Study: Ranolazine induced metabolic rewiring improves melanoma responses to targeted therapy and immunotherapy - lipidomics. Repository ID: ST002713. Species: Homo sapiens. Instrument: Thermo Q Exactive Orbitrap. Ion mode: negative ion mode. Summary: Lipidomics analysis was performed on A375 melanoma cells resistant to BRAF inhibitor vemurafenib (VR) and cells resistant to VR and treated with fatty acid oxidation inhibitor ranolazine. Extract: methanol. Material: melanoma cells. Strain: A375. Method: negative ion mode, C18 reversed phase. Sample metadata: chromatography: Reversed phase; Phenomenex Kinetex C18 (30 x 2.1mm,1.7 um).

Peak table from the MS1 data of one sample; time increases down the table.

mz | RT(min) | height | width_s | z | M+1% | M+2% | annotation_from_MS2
502.944 | 0.26 | 3.6e6 | 7 | - | - | - |
446.964 | 0.26 | 3.6e6 | 7 | - | - | - |
422.920 | 0.26 | 3.5e6 | 7 | - | - | - |
364.979 | 0.26 | 3.4e6 | 9 | 1 | 10 | - |
422.938 | 0.26 | 3.4e6 | 7 | - | - | - |
198.975 | 0.26 | 3.2e6 | 7 | - | - | - |
398.875 | 0.26 | 2.8e6 | 7 | - | - | - |
560.902 | 0.26 | 2.7e6 | 7 | - | - | - |
480.896 | 0.26 | 2.7e6 | 7 | - | - | - |
584.947 | 0.26 | 2.7e6 | 9 | 1 | 17 | 65 |
562.900 | 0.26 | 2.3e6 | 7 | - | - | - |
504.941 | 0.26 | 2.3e6 | 7 | - | - | - |
260.910 | 0.26 | 2.2e6 | 8 | - | - | - |
504.923 | 0.26 | 2.1e6 | 7 | - | - | - |
480.878 | 0.26 | 1.8e6 | 7 | - | - | - |
620.859 | 0.26 | 1.8e6 | 6 | - | - | - |
200.954 | 0.26 | 1.7e6 | 9 | - | - | - |
458.831 | 0.26 | 1.4e6 | 6 | - | - | - |
342.913 | 0.26 | 1.4e6 | 7 | - | - | - |
482.875 | 0.26 | 1.3e6 | 7 | - | - | - |
260.976 | 0.26 | 1.2e6 | 10 | - | - | - |
200.972 | 0.26 | 1.1e6 | 7 | - | - | - |
586.925 | 0.26 | 1.1e6 | 6 | - | - | - |
342.896 | 0.26 | 1.0e6 | 5 | - | - | - |
342.931 | 0.26 | 9.1e5 | 6 | - | - | - |
726.907 | 0.26 | 9.1e5 | 6 | - | - | - |
318.851 | 0.26 | 8.4e5 | 6 | - | - | - |
260.892 | 0.26 | 8.4e5 | 6 | - | - | - |
506.920 | 0.26 | 8.2e5 | 6 | - | - | - |
298.932 | 0.26 | 7.9e5 | 7 | - | - | - |
424.899 | 0.26 | 7.8e5 | 5 | - | - | - |
436.914 | 0.26 | 7.1e5 | 6 | - | - | - |
176.909 | 0.26 | 7.1e5 | 7 | - | - | - |
400.854 | 0.26 | 6.9e5 | 6 | - | - | - |
506.902 | 0.26 | 6.2e5 | 5 | - | - | - |
356.891 | 0.26 | 5.3e5 | 7 | - | - | - |
658.880 | 0.26 | 4.9e5 | 6 | - | - | - |
564.860 | 0.26 | 4.7e5 | 5 | - | - | - |
678.735 | 0.26 | 4.6e5 | 5 | - | - | - |
504.858 | 0.26 | 4.5e5 | 7 | - | - | - |
700.782 | 0.26 | 4.4e5 | 6 | - | - | - |
578.874 | 0.26 | 4.4e5 | 7 | - | - | - |
438.894 | 0.26 | 4.3e5 | 7 | - | - | - |
540.816 | 0.26 | 4.2e5 | 5 | - | - | - |
646.903 | 0.26 | 4.2e5 | 6 | - | - | - |
494.873 | 0.26 | 4.0e5 | 6 | - | - | - |
330.867 | 0.26 | 3.8e5 | 5 | - | - | - |
520.896 | 0.26 | 3.7e5 | 7 | - | - | - |
718.836 | 0.26 | 3.7e5 | 6 | - | - | - |
518.769 | 0.26 | 3.3e5 | 5 | - | - | - |
496.852 | 0.26 | 3.2e5 | 7 | - | - | - |
414.850 | 0.26 | 3.2e5 | 7 | - | - | - |
742.881 | 0.26 | 2.9e5 | 7 | - | - | - |
223.020 | 0.28 | 1.1e7 | 7 | 1 | 6 | - |
364.961 | 0.28 | 5.5e6 | 9 | 1 | 7 | - |
526.988 | 0.28 | 5.0e6 | 9 | 1 | 15 | 29 |
608.992 | 0.28 | 3.2e6 | 7 | 1 | 18 | 25 |
666.950 | 0.28 | 1.8e6 | 7 | 1 | 18 | 59 |
690.995 | 0.28 | 1.7e6 | 7 | 1 | 18 | 29 |
528.967 | 0.28 | 1.7e6 | 6 | - | - | - |
748.953 | 0.28 | 1.1e6 | 7 | - | - | - |
608.908 | 0.28 | 1.0e6 | 7 | - | - | - |
666.867 | 0.28 | 9.9e5 | 6 | - | - | - |
181.071 | 0.28 | 9.4e5 | 8 | - | - | - |
690.912 | 0.28 | 8.3e5 | 7 | - | - | - |
542.962 | 0.28 | 8.2e5 | 8 | - | - | - |
567.007 | 0.28 | 8.1e5 | 6 | - | - | - |
644.820 | 0.28 | 7.5e5 | 7 | - | - | - |
750.951 | 0.28 | 7.3e5 | 6 | - | - | - |
460.959 | 0.28 | 7.2e5 | 7 | - | - | - |
642.823 | 0.28 | 7.1e5 | 7 | - | - | - |
610.970 | 0.28 | 6.9e5 | 6 | - | - | - |
378.956 | 0.28 | 6.6e5 | 7 | - | - | - |
808.910 | 0.28 | 6.6e5 | 6 | - | - | - |
668.865 | 0.28 | 6.5e5 | 7 | - | - | - |
806.912 | 0.28 | 6.5e5 | 6 | - | - | - |
830.957 | 0.28 | 6.4e5 | 5 | - | - | - |
714.956 | 0.28 | 6.3e5 | 6 | - | - | - |
600.921 | 0.28 | 6.1e5 | 7 | - | - | - |
782.868 | 0.28 | 5.6e5 | 6 | - | - | - |
518.918 | 0.28 | 5.4e5 | 8 | - | - | - |
726.825 | 0.28 | 5.2e5 | 7 | - | - | - |
724.826 | 0.28 | 4.9e5 | 7 | - | - | - |
380.936 | 0.28 | 4.6e5 | 8 | - | - | - |
682.924 | 0.28 | 4.4e5 | 7 | - | - | - |
702.781 | 0.28 | 4.3e5 | 6 | - | - | - |
520.915 | 0.28 | 4.2e5 | 7 | - | - | - |
832.955 | 0.28 | 4.2e5 | 6 | - | - | - |
602.919 | 0.28 | 3.7e5 | 7 | - | - | - |
740.883 | 0.28 | 3.5e5 | 5 | - | - | - |
660.879 | 0.28 | 3.5e5 | 7 | - | - | - |
496.871 | 0.28 | 3.3e5 | 7 | - | - | - |
866.868 | 0.28 | 3.2e5 | 6 | - | - | - |
380.953 | 0.28 | 3.2e5 | 6 | - | - | - |
912.960 | 0.28 | 3.1e5 | 5 | - | - | - |
684.923 | 0.28 | 3.0e5 | 6 | - | - | - |
356.908 | 0.28 | 2.9e5 | 7 | - | - | - |
636.750 | 0.28 | 2.8e5 | 5 | - | - | - |
716.838 | 0.28 | 2.8e5 | 6 | - | - | - |
808.828 | 0.28 | 2.5e5 | 6 | - | - | - |
588.943 | 0.28 | 2.5e5 | 5 | - | - | - |
824.884 | 0.28 | 2.4e5 | 5 | - | - | - |
948.789 | 0.28 | 2.4e5 | 5 | - | - | - |
822.886 | 0.28 | 2.4e5 | 5 | - | - | - |
704.776 | 0.28 | 2.3e5 | 6 | - | - | - |
646.818 | 0.28 | 2.3e5 | 6 | - | - | - |
472.826 | 0.28 | 2.3e5 | 5 | - | - | - |
602.898 | 0.28 | 1.9e5 | 6 | - | - | - |
141.016 | 0.30 | 5.1e7 | 10 | 1 | 5 | 1 |
387.026 | 0.30 | 2.4e7 | 7 | 1 | 11 | 3 |
305.023 | 0.30 | 2.1e7 | 7 | 1 | 9 | 2 |
469.029 | 0.30 | 1.5e7 | 7 | 1 | 13 | 3 |
551.033 | 0.30 | 8.3e6 | 7 | 1 | 16 | 4 |
633.036 | 0.30 | 4.2e6 | 7 | 1 | 18 | - |
715.039 | 0.30 | 2.0e6 | 7 | 1 | 20 | - |
403.000 | 0.30 | 1.1e6 | 7 | - | - | - |
584.864 | 0.30 | 9.7e5 | 7 | - | - | - |
485.004 | 0.30 | 9.4e5 | 6 | - | - | - |
772.998 | 0.30 | 8.7e5 | 7 | - | - | - |
526.905 | 0.30 | 7.4e5 | 7 | - | - | - |
649.010 | 0.30 | 7.2e5 | 6 | - | - | - |
427.019 | 0.30 | 7.1e5 | 6 | - | - | - |
797.042 | 0.30 | 7.0e5 | 6 | - | - | - |
632.953 | 0.30 | 6.6e5 | 8 | - | - | - |
624.965 | 0.30 | 6.2e5 | 7 | - | - | - |
586.861 | 0.30 | 6.1e5 | 7 | - | - | - |
772.914 | 0.30 | 5.3e5 | 6 | - | - | - |
269.103 | 0.30 | 4.7e5 | 6 | - | - | - |
402.975 | 0.30 | 4.6e5 | 7 | - | - | - |
830.874 | 0.30 | 4.5e5 | 6 | - | - | - |
706.969 | 0.30 | 4.5e5 | 6 | - | - | - |
610.906 | 0.30 | 4.2e5 | 6 | - | - | - |
855.002 | 0.30 | 4.2e5 | 6 | - | - | - |
692.910 | 0.30 | 3.5e5 | 6 | - | - | - |
854.918 | 0.30 | 3.2e5 | 6 | - | - | - |
774.995 | 0.30 | 3.0e5 | 6 | - | - | - |
764.927 | 0.30 | 2.9e5 | 6 | - | - | - |
528.902 | 0.30 | 2.8e5 | 6 | - | - | - |
624.882 | 0.30 | 2.8e5 | 5 | - | - | - |
544.959 | 0.30 | 2.7e5 | 6 | - | - | - |
788.971 | 0.30 | 2.5e5 | 5 | - | - | - |
890.831 | 0.30 | 2.4e5 | 5 | - | - | - |
362.899 | 0.30 | 2.3e5 | 7 | - | - | - |
832.871 | 0.30 | 2.3e5 | 6 | - | - | - |
658.796 | 0.30 | 2.2e5 | 6 | - | - | - |
774.914 | 0.30 | 2.0e5 | 5 | - | - | - |
566.981 | 0.30 | 1.9e5 | 5 | - | - | - |
345.016 | 0.32 | 6.9e5 | 7 | - | - | - |
165.027 | 0.32 | 5.8e5 | 7 | - | - | - |
411.038 | 0.32 | 5.5e5 | 6 | - | - | - |
373.011 | 0.32 | 5.4e5 | 7 | - | - | - |
444.902 | 0.32 | 5.2e5 | 7 | - | - | - |
320.971 | 0.32 | 4.6e5 | 7 | - | - | - |
291.008 | 0.32 | 4.5e5 | 7 | - | - | - |
455.014 | 0.32 | 4.5e5 | 7 | - | - | - |
320.997 | 0.32 | 4.0e5 | 8 | - | - | - |
750.869 | 0.32 | 3.6e5 | 6 | - | - | - |
537.017 | 0.32 | 3.4e5 | 6 | - | - | - |
796.960 | 0.32 | 3.4e5 | 5 | - | - | - |
493.041 | 0.32 | 3.2e5 | 6 | - | - | - |
263.013 | 0.32 | 3.1e5 | 6 | - | - | - |
296.927 | 0.32 | 3.1e5 | 7 | - | - | - |
329.035 | 0.32 | 2.9e5 | 6 | - | - | - |
410.988 | 0.32 | 2.7e5 | 5 | - | - | - |
460.934 | 0.32 | 2.7e5 | 6 | - | - | - |
706.885 | 0.32 | 2.7e5 | 4 | - | - | - |
156.990 | 0.32 | 2.7e5 | 12 | - | - | - |
879.046 | 0.32 | 2.7e5 | 5 | - | - | - |
492.991 | 0.32 | 2.4e5 | 5 | - | - | - |
846.930 | 0.32 | 2.3e5 | 5 | - | - | - |
378.930 | 0.32 | 1.9e5 | 5 | - | - | - |
247.031 | 0.34 | 3.1e5 | 6 | - | - | - |
574.994 | 0.34 | 2.3e5 | 5 | - | - | - |
127.000 | 0.34 | 2.3e5 | 7 | - | - | - |
241.073 | 0.36 | 2.3e5 | 7 | - | - | - |
189.039 | 0.38 | 1.9e5 | 4 | - | - | - |
134.894 | 0.49 | 6.6e5 | 2 | - | - | - |
136.891 | 0.49 | 2.3e5 | 2 | - | - | - |
146.965 | 0.66 | 2.8e5 | 10 | - | - | - |
417.156 | 0.78 | 3.5e7 | 15 | 1 | 25 | 4 |
158.974 | 0.78 | 3.9e5 | 18 | - | - | - |
403.140 | 0.79 | 7.5e5 | 14 | 1 | 23 | 4 |
393.111 | 0.79 | 3.5e5 | 11 | 1 | 23 | 32 |
457.060 | 0.79 | 2.5e5 | 13 | 1 | 30 | - |
134.894 | 0.91 | 4.1e5 | 41 | - | - | - |
236.971 | 1.01 | 3.8e5 | 96 | - | - | - |
235.974 | 1.24 | 1.2e6 | 93 | - | - | - |
234.976 | 1.24 | 9.6e5 | 95 | 1 | 7 | - |
239.060 | 1.27 | 3.2e5 | 6 | 1 | 2 | 11 |
223.028 | 1.27 | 7.6e5 | 6 | 1 | 3 | 10 |
217.003 | 1.29 | 9.0e5 | 110 | - | - | - |
201.025 | 1.32 | 3.3e5 | 104 | - | - | - |
158.975 | 1.59 | 4.2e5 | 12 | - | - | - |
147.065 | 1.59 | 1.9e5 | 2 | - | - | - |
191.128 | 1.60 | 2.4e5 | 2 | 1 | 10 | - |
525.666 | 1.61 | 3.0e5 | 3 | 2 | 45 | - |
265.148 | 1.65 | 7.1e5 | 8 | 1 | 12 | 5 |
488.066 | 1.69 | 8.1e6 | 3 | 1 | 26 | 35 |
551.061 | 1.69 | 5.9e5 | 3 | 1 | 27 | 35 |
158.975 | 1.69 | 4.5e5 | 5 | - | - | - |
648.049 | 1.69 | 4.4e5 | 3 | 1 | 39 | 42 |
297.153 | 1.69 | 6.3e5 | 4 | 1 | 17 | - |
158.975 | 1.77 | 4.4e5 | 6 | - | - | - |
309.174 | 1.77 | 2.5e5 | 6 | 1 | 15 | - |
514.673 | 1.78 | 1.9e5 | 4 | 2 | 45 | - |
353.201 | 1.82 | 2.0e5 | 4 | 1 | 16 | - |
311.169 | 1.83 | 1.7e6 | 4 | 1 | 18 | 5 |
158.975 | 1.89 | 5.0e5 | 4 | - | - | - |
388.156 | 1.92 | 1.1e6 | 4 | 1 | 27 | 4 |
269.212 | 1.92 | 1.8e6 | 13 | 1 | 17 | 1 |
293.180 | 1.92 | 4.2e5 | 4 | 1 | 14 | 4 |
325.185 | 1.96 | 2.2e6 | 4 | 1 | 20 | 5 |
343.171 | 2.01 | 6.0e5 | 4 | 1 | 26 | 3 |
158.975 | 2.02 | 5.3e5 | 7 | - | - | - |
295.228 | 2.04 | 4.2e5 | 12 | 1 | 21 | - |
199.170 | 2.04 | 8.6e5 | 20 | - | - | - |
283.228 | 2.06 | 3.8e5 | 11 | 1 | 20 | - |
339.200 | 2.07 | 1.4e6 | 4 | 1 | 21 | 4 |
158.975 | 2.12 | 5.9e5 | 7 | - | - | - |
431.302 | 2.13 | 6.6e5 | 5 | 1 | 25 | - |
500.279 | 2.13 | 4.1e5 | 5 | 1 | 26 | 5 |
433.318 | 2.14 | 2.3e5 | 9 | 1 | 26 | - |
225.186 | 2.15 | 3.0e5 | 10 | 1 | 17 | - |
205.159 | 2.17 | 3.2e5 | 3 | 1 | 16 | - |
297.244 | 2.19 | 2.6e6 | 10 | 1 | 20 | 2 | C18H33O3-
599.321 | 2.19 | 7.0e5 | 3 | 1 | 30 | 7 | LPI 18:0, C27H53O12P [M-H]-
158.975 | 2.19 | 6.4e5 | 6 | - | - | - |
213.186 | 2.19 | 6.1e5 | 18 | 1 | 14 | - |
524.300 | 2.20 | 3.9e5 | 3 | 1 | 24 | 39 |
554.347 | 2.20 | 8.2e5 | 6 | 1 | 29 | 5 |
473.283 | 2.23 | 2.6e5 | 3 | 1 | 33 | 8 |
452.279 | 2.24 | 2.1e5 | 3 | 1 | 23 | - |
580.363 | 2.26 | 5.2e5 | 6 | 1 | 31 | 6 |
331.213 | 2.27 | 2.6e5 | 4 | 1 | 20 | - |
317.197 | 2.28 | 3.8e5 | 3 | 1 | 16 | - | C16H29O6-
478.294 | 2.29 | 6.0e5 | 4 | 1 | 27 | - | LPE 18:1, C23H46NO7P [M-H]-
303.182 | 2.29 | 4.4e5 | 4 | 1 | 17 | - | C15H27O6-
361.260 | 2.30 | 4.4e6 | 4 | 1 | 21 | 3 |
158.975 | 2.30 | 1.1e6 | 5 | - | - | - |
289.166 | 2.30 | 4.4e5 | 3 | 1 | 15 | - | C14H25O6-
239.202 | 2.30 | 3.9e5 | 5 | 1 | 19 | - |
275.150 | 2.32 | 3.3e5 | 3 | 1 | 15 | - |
301.218 | 2.33 | 5.8e5 | 3 | 1 | 21 | - |
261.135 | 2.33 | 2.9e5 | 3 | 1 | 13 | - |
227.201 | 2.34 | 5.7e6 | 4 | 1 | 15 | 1 |
436.284 | 2.34 | 4.0e5 | 4 | - | - | - |
327.233 | 2.42 | 1.3e6 | 3 | 1 | 23 | 2 |
582.378 | 2.43 | 3.2e5 | 4 | 1 | 29 | 8 |
253.217 | 2.43 | 4.5e6 | 5 | 1 | 17 | - |
158.975 | 2.45 | 9.5e5 | 5 | - | - | - |
480.310 | 2.46 | 8.7e5 | 4 | 1 | 26 | 5 |
389.309 | 2.46 | 6.1e5 | 13 | 1 | 24 | 3 |
303.233 | 2.47 | 4.8e6 | 3 | 1 | 22 | 2 |
241.217 | 2.47 | 3.9e6 | 5 | 1 | 16 | 1 |
243.899 | 2.48 | 4.0e5 | 46 | - | - | - |
279.233 | 2.49 | 2.2e6 | 4 | 1 | 19 | - |
465.304 | 2.49 | 1.1e6 | 3 | 1 | 32 | - |
146.965 | 2.49 | 7.0e5 | 57 | - | - | - |
381.337 | 2.49 | 3.0e5 | 13 | 1 | 28 | - |
341.270 | 2.49 | 2.9e5 | 5 | 1 | 19 | - |
557.479 | 2.52 | 2.4e5 | 5 | 1 | 44 | - |
389.291 | 2.53 | 1.7e8 | 10 | 1 | 23 | 4 |
365.246 | 2.53 | 5.1e6 | 4 | 1 | 21 | 34 |
375.275 | 2.53 | 2.9e6 | 6 | 1 | 23 | 3 |
329.249 | 2.53 | 2.4e6 | 3 | 1 | 25 | - |
667.533 | 2.53 | 1.4e6 | 3 | 1 | 41 | 14 |
659.548 | 2.53 | 8.0e5 | 3 | 1 | 35 | - | C38H75O8-
666.537 | 2.53 | 3.9e5 | 3 | - | - | - |
571.495 | 2.53 | 3.3e5 | 7 | 1 | 32 | - |
325.185 | 2.53 | 1.9e5 | 5 | - | - | - |
267.233 | 2.54 | 1.1e6 | 5 | 1 | 17 | - |
265.148 | 2.54 | 2.4e5 | 6 | - | - | - |
583.494 | 2.54 | 2.3e5 | 5 | 1 | 42 | - |
362.268 | 2.55 | 6.5e5 | 6 | 1 | 23 | - |
141.016 | 2.55 | 5.9e5 | 4 | - | - | - |
239.059 | 2.55 | 2.2e5 | 4 | - | - | - |
464.315 | 2.55 | 3.8e5 | 4 | 1 | 26 | - |
158.974 | 2.56 | 3.0e6 | 31 | - | - | - |
429.195 | 2.56 | 6.3e5 | 12 | 1 | 25 | - |
159.975 | 2.56 | 3.8e5 | 31 | 1 | 11 | - |
323.221 | 2.59 | 2.5e5 | 6 | 1 | 16 | - |
255.233 | 2.59 | 8.7e7 | 3 | 1 | 18 | 1 |
585.510 | 2.59 | 7.2e6 | 3 | 1 | 39 | 8 |
337.236 | 2.59 | 1.8e6 | 3 | 1 | 19 | - |
146.965 | 2.59 | 7.7e5 | 7 | - | - | - |
903.464 | 2.59 | 3.7e5 | 3 | 2 | 89 | - |
340.211 | 2.59 | 2.7e5 | 4 | - | - | - |
533.455 | 2.59 | 2.2e5 | 3 | 1 | 46 | - |
270.166 | 2.59 | 2.2e5 | 3 | - | - | - |
415.307 | 2.61 | 1.4e6 | 4 | 1 | 25 | 4 |
305.249 | 2.61 | 3.8e5 | 6 | 1 | 25 | - |
355.285 | 2.61 | 2.4e5 | 5 | 1 | 22 | - |
455.192 | 2.64 | 5.3e5 | 12 | - | - | - |
281.249 | 2.64 | 1.1e7 | 4 | 1 | 20 | 2 |
611.526 | 2.64 | 7.3e5 | 4 | 1 | 41 | - |
363.252 | 2.64 | 2.9e5 | 4 | 1 | 23 | - |
331.264 | 2.65 | 1.1e6 | 3 | 1 | 28 | - |
390.314 | 2.67 | 2.2e5 | 12 | - | - | - |
242.176 | 2.68 | 3.0e5 | 3 | - | - | - |
269.249 | 2.69 | 3.1e6 | 5 | 1 | 19 | 2 |
243.899 | 2.69 | 3.6e5 | 10 | - | - | - |
481.247 | 2.69 | 2.1e5 | 3 | 2 | 69 | - |
141.016 | 2.70 | 5.8e5 | 10 | - | - | - |
369.301 | 2.70 | 4.3e5 | 5 | 1 | 26 | - |
423.385 | 2.70 | 3.4e5 | 10 | - | - | - |
307.264 | 2.71 | 2.6e5 | 4 | 1 | 27 | - |
357.280 | 2.72 | 3.1e5 | 4 | 1 | 24 | - |
627.557 | 2.72 | 3.0e5 | 7 | 1 | 57 | - |
313.079 | 2.72 | 2.3e5 | 4 | - | - | - |
417.322 | 2.73 | 1.6e8 | 5 | 1 | 25 | 4 |
393.278 | 2.73 | 7.2e6 | 4 | 1 | 22 | 32 |
403.307 | 2.73 | 3.5e6 | 5 | 1 | 23 | 4 |
613.542 | 2.73 | 3.3e6 | 4 | 1 | 40 | 10 |
723.596 | 2.73 | 8.2e5 | 2 | 1 | 49 | 10 |
715.610 | 2.73 | 5.8e5 | 3 | 1 | 46 | 10 |
173.045 | 2.73 | 2.5e5 | 11 | - | - | - |
722.599 | 2.73 | 1.9e5 | 2 | - | - | - |
639.557 | 2.74 | 4.4e5 | 5 | 1 | 46 | - |
420.297 | 2.74 | 2.7e5 | 8 | - | - | - |
295.264 | 2.74 | 2.5e5 | 5 | 1 | 28 | - |
492.347 | 2.74 | 2.2e5 | 3 | 1 | 31 | - |
245.103 | 2.74 | 2.0e5 | 11 | - | - | - |
457.226 | 2.75 | 6.4e5 | 12 | - | - | - |
483.223 | 2.76 | 3.6e5 | 13 | 1 | 35 | - |
141.016 | 2.77 | 6.0e5 | 6 | - | - | - |
146.965 | 2.78 | 6.1e5 | 7 | - | - | - |
243.899 | 2.78 | 2.6e5 | 9 | - | - | - |
865.503 | 2.80 | 8.3e5 | 3 | 1 | 60 | - |
482.254 | 2.80 | 5.9e5 | 4 | 2 | 51 | - |
383.317 | 2.80 | 2.2e5 | 7 | - | - | - |
351.252 | 2.80 | 1.9e5 | 4 | - | - | - |
283.264 | 2.81 | 4.4e7 | 4 | 1 | 20 | 2 |
641.573 | 2.81 | 5.0e6 | 4 | 1 | 42 | 11 |
365.267 | 2.81 | 1.3e6 | 4 | 1 | 24 | - |
1354.786 | 2.81 | 4.6e5 | 3 | 1 | 65 | 30 |
368.242 | 2.81 | 2.8e5 | 4 | 1 | 20 | - |
589.518 | 2.81 | 2.1e5 | 3 | 1 | 43 | - |
841.503 | 2.81 | 3.2e5 | 3 | 1 | 56 | - |
435.203 | 2.81 | 2.0e5 | 51 | 1 | 28 | - |
817.504 | 2.81 | 1.9e5 | 4 | - | - | - |
458.228 | 2.82 | 1.9e5 | 12 | - | - | - |
1151.707 | 2.83 | 1.0e6 | 3 | 1 | 61 | 25 |
867.517 | 2.83 | 4.1e5 | 5 | 1 | 50 | - |
359.296 | 2.83 | 3.2e5 | 3 | 1 | 23 | - |
855.503 | 2.83 | 2.5e5 | 4 | 1 | 42 | - |
309.280 | 2.84 | 3.7e5 | 5 | 1 | 22 | - |
141.016 | 2.85 | 4.7e5 | 10 | - | - | - |
165.040 | 2.86 | 3.4e5 | 4 | - | - | - |
149.009 | 2.86 | 2.2e5 | 3 | - | - | - |
957.511 | 2.86 | 2.1e5 | 3 | 2 | 96 | - |
655.386 | 2.87 | 6.9e6 | 4 | 1 | 42 | 10 |
658.360 | 2.87 | 9.7e5 | 4 | 1 | 40 | 9 |
881.519 | 2.87 | 5.5e5 | 6 | 1 | 58 | - |
631.341 | 2.87 | 5.2e5 | 3 | 1 | 36 | 31 |
869.524 | 2.87 | 3.2e5 | 4 | 1 | 51 | - |
641.370 | 2.87 | 2.4e5 | 4 | - | - | - |
732.483 | 2.89 | 5.2e5 | 5 | 1 | 44 | 13 |
807.503 | 2.89 | 4.5e5 | 6 | - | - | - | PI 32:1, C41H77O13P [M-H]-
397.332 | 2.89 | 3.8e5 | 6 | 1 | 22 | - |
465.431 | 2.89 | 3.6e5 | 15 | - | - | - |
693.473 | 2.89 | 3.1e5 | 3 | 1 | 45 | - |
297.280 | 2.90 | 4.7e5 | 11 | 1 | 19 | - |
819.519 | 2.90 | 2.7e5 | 6 | - | - | - |
806.498 | 2.90 | 2.6e5 | 5 | - | - | - |
445.354 | 2.91 | 5.0e6 | 4 | 1 | 29 | 5 |
857.519 | 2.91 | 2.6e6 | 4 | 1 | 49 | - |
833.519 | 2.91 | 2.3e6 | 4 | - | - | - | PI 34:2, C43H79O13P [M-H]-
719.488 | 2.91 | 1.5e6 | 4 | 1 | 45 | 12 | PG 32:1, C38H73O10P [M-H]-
758.498 | 2.91 | 1.2e6 | 4 | 1 | 43 | - |
907.535 | 2.91 | 3.8e5 | 5 | 1 | 59 | - |
883.535 | 2.92 | 1.1e7 | 4 | 1 | 55 | - |
832.514 | 2.92 | 4.7e5 | 5 | - | - | - |
431.338 | 2.92 | 2.5e5 | 4 | - | - | - |
965.538 | 2.92 | 2.1e5 | 4 | 1 | 61 | - |
859.534 | 2.93 | 2.3e6 | 4 | 1 | 49 | - |
389.309 | 2.93 | 1.7e6 | 19 | 1 | 24 | 3 |
745.503 | 2.93 | 1.5e6 | 4 | 1 | 63 | 20 | PG 34:2, C40H75O10P [M-H]-
821.519 | 2.93 | 3.4e5 | 4 | - | - | - |
769.504 | 2.93 | 2.1e5 | 4 | 1 | 54 | - |
945.510 | 2.93 | 1.9e5 | 4 | 2 | 94 | - |
808.514 | 2.94 | 8.8e5 | 6 | 1 | 56 | - |
784.514 | 2.94 | 8.4e5 | 5 | 1 | 51 | - | C42H76NO10P [M-H]-
958.518 | 2.94 | 6.2e5 | 4 | 2 | 90 | - |
1179.738 | 2.94 | 3.5e5 | 4 | 1 | 77 | 30 |
847.535 | 2.95 | 7.8e5 | 4 | 1 | 47 | - | PI 35:2, C44H81O13P [M-H]-
820.517 | 2.95 | 3.0e5 | 5 | - | - | - |
871.535 | 2.97 | 1.3e6 | 4 | 1 | 49 | 18 |
772.516 | 2.97 | 6.9e5 | 4 | 1 | 39 | - |
734.501 | 2.97 | 6.7e5 | 3 | 1 | 36 | - |
733.504 | 2.97 | 6.1e5 | 4 | - | - | - |
771.519 | 2.97 | 5.7e5 | 4 | - | - | - |
645.451 | 2.97 | 1.9e5 | 4 | 1 | 43 | - |
897.550 | 2.97 | 6.6e5 | 4 | 1 | 55 | - |
822.529 | 2.97 | 3.7e5 | 4 | 1 | 50 | - |
136.890 | 2.97 | 3.0e5 | 7 | - | - | - |
411.348 | 2.97 | 2.6e5 | 11 | 1 | 28 | - |
796.516 | 2.97 | 2.1e5 | 4 | 1 | 38 | - |
759.518 | 2.97 | 2.0e5 | 2 | - | - | - |
760.514 | 2.98 | 7.7e6 | 4 | 1 | 42 | - | PS 34:1, C40H76NO10P [M-H]-
733.551 | 2.98 | 1.7e6 | 4 | 1 | 44 | 9 |
